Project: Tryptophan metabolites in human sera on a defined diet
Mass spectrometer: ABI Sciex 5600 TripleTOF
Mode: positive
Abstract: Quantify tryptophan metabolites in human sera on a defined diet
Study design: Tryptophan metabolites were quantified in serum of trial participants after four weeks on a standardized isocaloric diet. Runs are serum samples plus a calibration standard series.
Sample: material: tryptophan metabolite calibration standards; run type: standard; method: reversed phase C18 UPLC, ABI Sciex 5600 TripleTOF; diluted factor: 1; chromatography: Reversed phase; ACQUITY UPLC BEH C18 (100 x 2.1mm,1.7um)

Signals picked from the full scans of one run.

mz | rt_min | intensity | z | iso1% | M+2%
245.883 | 10.08 | 1.2e2 | - | - | -
83.946 | 10.08 | 1.2e2 | - | - | -
119.099 | 10.08 | 1.1e2 | - | - | -
253.939 | 10.08 | 1.1e2 | - | - | -
134.084 | 10.08 | 1.1e2 | - | - | -
156.057 | 10.08 | 1.1e2 | - | - | -
186.242 | 10.08 | 1.0e2 | - | - | -
178.143 | 10.08 | 1.0e2 | - | - | -
105.963 | 10.08 | 9.2e1 | - | - | -
135.130 | 10.08 | 8.9e1 | - | - | -
86.103 | 10.08 | 7.9e1 | - | - | -
115.086 | 10.08 | 7.7e1 | - | - | -
195.195 | 10.08 | 7.7e1 | - | - | -
113.071 | 10.08 | 7.2e1 | - | - | -
84.088 | 10.08 | 5.8e1 | - | - | -
138.142 | 10.08 | 5.5e1 | - | - | -
215.913 | 10.12 | 1.1e2 | - | - | -
285.164 | 10.12 | 8.9e1 | - | - | -
57.938 | 10.12 | 7.5e1 | - | - | -
120.091 | 10.12 | 7.0e1 | - | - | -
118.975 | 10.12 | 6.9e1 | - | - | -
185.114 | 10.20 | 1.1e2 | - | - | -
74.942 | 10.20 | 7.7e1 | - | - | -
174.000 | 10.20 | 4.1e1 | - | - | -
179.126 | 10.24 | 2.2e2 | - | - | -
172.011 | 10.24 | 2.0e2 | - | - | -
301.179 | 10.24 | 2.0e2 | - | - | -
111.972 | 10.24 | 2.0e2 | - | - | -
268.135 | 10.24 | 1.8e2 | - | - | -
155.986 | 10.24 | 1.8e2 | - | - | -
93.076 | 10.24 | 1.8e2 | - | - | -
182.982 | 10.24 | 1.6e2 | - | - | -
101.950 | 10.24 | 1.6e2 | - | - | -
125.998 | 10.24 | 1.5e2 | - | - | -
144.011 | 10.24 | 1.5e2 | - | - | -
123.110 | 10.24 | 1.5e2 | - | - | -
140.975 | 10.24 | 1.5e2 | - | - | -
207.972 | 10.24 | 1.5e2 | - | - | -
182.101 | 10.24 | 1.4e2 | - | - | -
331.249 | 10.24 | 1.4e2 | - | - | -
119.968 | 10.24 | 1.4e2 | - | - | -
127.984 | 10.24 | 1.4e2 | - | - | -
269.207 | 10.24 | 1.3e2 | - | - | -
237.142 | 10.24 | 1.3e2 | - | - | -
135.058 | 10.24 | 1.2e2 | - | - | -
139.053 | 10.24 | 1.2e2 | - | - | -
211.132 | 10.24 | 1.0e2 | - | - | -
221.141 | 10.24 | 9.9e1 | - | - | -
229.245 | 10.24 | 9.4e1 | - | - | -
235.233 | 10.24 | 8.2e1 | - | - | -
87.050 | 10.24 | 6.6e1 | - | - | -
217.184 | 10.24 | 6.4e1 | - | - | -
218.129 | 10.27 | 9.9e1 | - | - | -
133.041 | 10.27 | 6.8e1 | - | - | -
56.015 | 10.27 | 5.5e1 | - | - | -
161.028 | 10.31 | 2.3e2 | - | - | -
246.892 | 10.31 | 2.1e2 | - | - | -
137.076 | 10.31 | 2.0e2 | - | - | -
177.074 | 10.31 | 1.9e2 | - | - | -
217.885 | 10.31 | 1.5e2 | - | - | -
155.097 | 10.31 | 1.4e2 | - | - | -
229.167 | 10.31 | 1.2e2 | - | - | -
122.071 | 10.31 | 1.2e2 | - | - | -
327.118 | 10.31 | 1.1e2 | - | - | -
178.178 | 10.31 | 1.1e2 | - | - | -
143.096 | 10.31 | 1.0e2 | - | - | -
267.154 | 10.31 | 9.8e1 | - | - | -
129.983 | 10.31 | 9.7e1 | - | - | -
176.992 | 10.31 | 8.0e1 | - | - | -
199.192 | 10.31 | 5.7e1 | - | - | -
165.079 | 10.35 | 1.4e2 | - | - | -
68.999 | 10.35 | 1.1e2 | - | - | -
209.960 | 10.35 | 1.1e2 | - | - | -
349.229 | 10.35 | 1.0e2 | - | - | -
253.209 | 10.35 | 9.3e1 | - | - | -
270.312 | 10.35 | 8.2e1 | - | - | -
79.005 | 10.39 | 1.6e2 | - | - | -
104.080 | 10.39 | 1.2e2 | - | - | -
255.202 | 10.39 | 1.1e2 | - | - | -
225.284 | 10.39 | 1.0e2 | - | - | -
148.107 | 10.39 | 8.2e1 | - | - | -
201.030 | 10.39 | 7.1e1 | - | - | -
70.070 | 10.39 | 5.6e1 | - | - | -
71.996 | 10.39 | 4.6e1 | - | - | -
207.159 | 10.43 | 2.1e2 | - | - | -
212.905 | 10.43 | 1.2e2 | - | - | -
253.172 | 10.43 | 1.0e2 | - | - | -
271.149 | 10.43 | 8.3e1 | - | - | -
224.096 | 10.43 | 6.6e1 | - | - | -
209.176 | 10.43 | 5.8e1 | - | - | -
255.262 | 10.43 | 5.0e1 | - | - | -
214.205 | 10.47 | 1.7e2 | - | - | -
234.118 | 10.47 | 1.2e2 | - | - | -
193.107 | 10.47 | 8.6e1 | - | - | -
209.105 | 10.62 | 1.8e2 | - | - | -
158.133 | 10.62 | 1.8e2 | - | - | -
261.170 | 10.62 | 1.5e2 | - | - | -
95.093 | 10.62 | 1.4e2 | - | - | -
209.140 | 10.62 | 1.2e2 | - | - | -
124.051 | 10.62 | 1.2e2 | - | - | -
